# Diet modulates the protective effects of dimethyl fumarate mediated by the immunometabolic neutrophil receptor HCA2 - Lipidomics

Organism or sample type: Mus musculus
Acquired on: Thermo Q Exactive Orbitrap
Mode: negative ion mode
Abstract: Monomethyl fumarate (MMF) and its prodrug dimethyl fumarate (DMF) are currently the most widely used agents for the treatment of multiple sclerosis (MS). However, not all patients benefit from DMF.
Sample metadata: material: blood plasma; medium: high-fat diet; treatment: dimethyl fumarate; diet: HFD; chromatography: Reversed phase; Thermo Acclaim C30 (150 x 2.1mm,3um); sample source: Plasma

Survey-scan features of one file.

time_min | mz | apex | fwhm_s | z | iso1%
12.56 | 1130.578 | 5.1e4 | 19 | - | -
12.60 | 702.547 | 4.1e5 | 20 | 1 | 45
12.60 | 1154.576 | 3.2e5 | 22 | 1 | 56
12.60 | 1222.562 | 1.8e5 | 22 | 1 | 60
12.60 | 1290.550 | 1.1e5 | 19 | 1 | 56
12.60 | 1358.542 | 6.2e4 | 19 | - | -
12.65 | 810.605 | 5.5e5 | 24 | 1 | 53
12.65 | 725.560 | 3.1e5 | 11 | - | -
12.65 | 1033.610 | 2.2e5 | 17 | - | -
12.65 | 1101.597 | 1.5e5 | 11 | - | -
12.65 | 960.635 | 1.1e5 | 11 | - | -
12.70 | 892.646 | 8.1e5 | 17 | 1 | 57
12.70 | 897.635 | 6.5e5 | 17 | 1 | 56
12.70 | 769.625 | 5.5e5 | 17 | 1 | 75
12.70 | 1277.812 | 3.5e5 | 14 | 1 | 64
12.70 | 965.623 | 3.3e5 | 17 | 1 | 56
12.70 | 501.432 | 2.5e5 | 11 | - | -
12.70 | 822.569 | 8.2e4 | 11 | - | -
12.75 | 1489.372 | 7.2e5 | 12 | 1 | 53
12.75 | 1489.873 | 5.7e5 | 12 | - | -
12.75 | 564.537 | 5.2e5 | 15 | - | -
12.75 | 1523.366 | 4.8e5 | 12 | 1 | 59
12.75 | 714.510 | 4.1e5 | 12 | 1 | 42
12.75 | 1658.840 | 3.7e5 | 12 | 1 | 80
12.75 | 906.625 | 2.9e5 | 17 | 1 | 56
12.75 | 2285.451 | 2.6e5 | 11 | - | -
12.75 | 932.677 | 2.2e5 | 12 | 1 | 60
12.75 | 1536.878 | 2.0e5 | 15 | 1 | 67
12.75 | 879.607 | 1.9e5 | 14 | - | -
12.75 | 1496.883 | 1.7e5 | 14 | 1 | 90
12.75 | 1373.853 | 1.7e5 | 12 | 1 | 70
12.75 | 1456.071 | 1.6e5 | 12 | - | -
12.75 | 1917.169 | 1.2e5 | 8 | - | -
12.75 | 919.910 | 9.1e4 | 12 | - | -
12.75 | 1604.871 | 9.0e4 | 12 | - | -
12.75 | 1837.188 | 8.9e4 | 28 | - | -
12.75 | 1632.957 | 8.5e4 | 12 | - | -
12.75 | 1539.849 | 8.1e4 | 8 | - | -
12.75 | 311.169 | 7.9e4 | 37 | - | -
12.75 | 1849.188 | 7.8e4 | 28 | - | -
